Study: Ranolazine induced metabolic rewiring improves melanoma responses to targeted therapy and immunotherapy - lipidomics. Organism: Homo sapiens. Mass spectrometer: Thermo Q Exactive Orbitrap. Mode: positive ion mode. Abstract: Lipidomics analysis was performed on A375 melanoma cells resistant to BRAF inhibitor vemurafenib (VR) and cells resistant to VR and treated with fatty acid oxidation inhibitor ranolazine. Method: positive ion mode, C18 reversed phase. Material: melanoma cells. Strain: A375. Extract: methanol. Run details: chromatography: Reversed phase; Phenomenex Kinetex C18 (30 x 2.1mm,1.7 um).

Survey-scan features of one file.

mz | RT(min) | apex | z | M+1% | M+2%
208.1337 | 1.77 | 2.3e4 | - | - | -
297.2795 | 1.77 | 2.2e4 | - | - | -
458.3117 | 1.77 | 1.9e4 | - | - | -
540.4474 | 1.80 | 7.7e4 | - | - | -
402.2858 | 1.80 | 2.8e4 | - | - | -
432.2600 | 1.80 | 2.6e4 | - | - | -
395.3163 | 1.80 | 2.3e4 | - | - | -
252.1599 | 1.80 | 2.1e4 | - | - | -
387.3112 | 1.82 | 2.2e5 | - | - | -
436.3559 | 1.82 | 1.7e5 | - | - | -
132.1334 | 1.82 | 3.2e4 | - | - | -
488.3226 | 1.82 | 2.4e4 | - | - | -
308.1861 | 1.82 | 2.2e4 | - | - | -
147.1171 | 1.82 | 2.2e4 | - | - | -
461.3600 | 1.82 | 2.0e4 | - | - | -
496.4217 | 1.84 | 9.2e4 | - | - | -
504.3053 | 1.84 | 9.0e4 | - | - | -
312.3628 | 1.84 | 5.2e4 | - | - | -
351.3264 | 1.84 | 3.7e4 | - | - | -
276.1448 | 1.84 | 1.9e4 | - | - | -
452.3953 | 1.86 | 7.5e4 | - | - | -
256.2637 | 1.90 | 2.6e5 | - | - | -
311.2950 | 1.90 | 1.3e5 | - | - | -
412.3903 | 1.90 | 1.2e5 | - | - | -
387.1996 | 1.90 | 7.9e4 | - | - | -
477.3180 | 1.90 | 7.6e4 | - | - | -
497.4328 | 1.90 | 7.1e4 | - | - | -
302.1966 | 1.90 | 6.9e4 | - | - | -
354.3456 | 1.90 | 6.2e4 | - | - | -
321.2407 | 1.90 | 5.7e4 | - | - | -
443.2762 | 1.90 | 5.7e4 | - | - | -
199.0968 | 1.90 | 5.6e4 | - | - | -
293.1747 | 1.90 | 5.5e4 | - | - | -
309.2793 | 1.90 | 5.1e4 | - | - | -
441.2099 | 1.90 | 4.8e4 | - | - | -
762.5038 | 1.92 | 3.3e5 | - | - | -
685.5778 | 1.92 | 3.0e5 | - | - | -
376.2121 | 1.92 | 2.9e5 | - | - | -
429.2518 | 1.92 | 2.9e5 | 1 | 34 | -
797.4846 | 1.92 | 2.7e5 | 1 | 52 | -
298.2744 | 1.92 | 2.7e5 | - | - | -
125.5989 | 1.92 | 2.5e5 | - | - | -
746.5267 | 1.92 | 2.5e5 | - | - | -
781.5078 | 1.92 | 2.3e5 | - | - | -
735.4853 | 1.92 | 1.9e5 | - | - | -
389.3379 | 1.92 | 1.9e5 | - | - | -
277.1759 | 1.92 | 1.6e5 | - | - | -
430.3893 | 1.92 | 1.5e5 | - | - | -
376.3195 | 1.92 | 1.4e5 | - | - | -
484.2709 | 1.92 | 1.2e5 | - | - | -
194.1179 | 1.92 | 1.1e5 | - | - | -
495.2919 | 1.92 | 1.1e5 | - | - | -
719.5086 | 1.92 | 1.1e5 | - | - | -
760.5325 | 1.92 | 1.1e5 | - | - | -
290.2694 | 1.92 | 1.1e5 | - | - | -
151.1483 | 1.92 | 1.0e5 | - | - | -
413.3070 | 1.92 | 1.0e5 | - | - | -
354.3364 | 1.92 | 1.0e5 | - | - | -
383.3159 | 1.92 | 1.0e5 | - | - | -
137.1326 | 1.92 | 9.8e4 | - | - | -
503.2973 | 1.92 | 9.6e4 | - | - | -
467.2618 | 1.92 | 9.1e4 | - | - | -
744.5538 | 1.92 | 9.0e4 | - | - | -
483.2722 | 1.92 | 8.5e4 | - | - | -
343.2959 | 1.92 | 8.3e4 | - | - | -
253.1437 | 1.92 | 8.3e4 | - | - | -
449.2866 | 1.92 | 7.9e4 | - | - | -
395.2265 | 1.92 | 7.9e4 | - | - | -
140.0683 | 1.92 | 7.0e4 | - | - | -
451.2302 | 1.92 | 7.0e4 | - | - | -
567.3490 | 1.92 | 6.9e4 | - | - | -
455.2978 | 1.92 | 6.9e4 | - | - | -
237.2215 | 1.92 | 6.8e4 | - | - | -
308.0915 | 1.92 | 6.7e4 | - | - | -
577.3701 | 1.92 | 6.6e4 | - | - | -
457.2916 | 1.92 | 6.4e4 | - | - | -
159.0419 | 1.92 | 6.3e4 | - | - | -
437.3607 | 1.92 | 5.5e4 | - | - | -
235.1330 | 1.92 | 4.9e4 | - | - | -
163.1119 | 1.92 | 4.8e4 | - | - | -
499.4109 | 1.92 | 4.6e4 | - | - | -
455.3852 | 1.92 | 4.4e4 | - | - | -
439.3785 | 1.92 | 4.4e4 | - | - | -
413.2759 | 1.95 | 2.9e5 | 1 | 31 | -
599.3699 | 1.95 | 2.8e5 | - | - | -
427.3040 | 1.95 | 1.6e5 | - | - | -
453.2813 | 1.95 | 1.1e5 | - | - | -
375.2488 | 1.95 | 9.3e4 | - | - | -
399.1994 | 1.95 | 8.8e4 | - | - | -
455.2259 | 1.95 | 8.5e4 | - | - | -
223.1696 | 1.95 | 7.8e4 | - | - | -
411.1999 | 1.95 | 7.3e4 | - | - | -
545.3083 | 1.95 | 6.6e4 | - | - | -
607.3809 | 1.95 | 6.6e4 | - | - | -
161.0963 | 1.95 | 6.1e4 | - | - | -
511.4486 | 1.95 | 5.6e4 | - | - | -
345.1526 | 1.95 | 5.4e4 | - | - | -
527.4427 | 1.95 | 5.4e4 | - | - | -
481.2774 | 1.95 | 5.2e4 | - | - | -
463.3394 | 1.95 | 4.9e4 | - | - | -
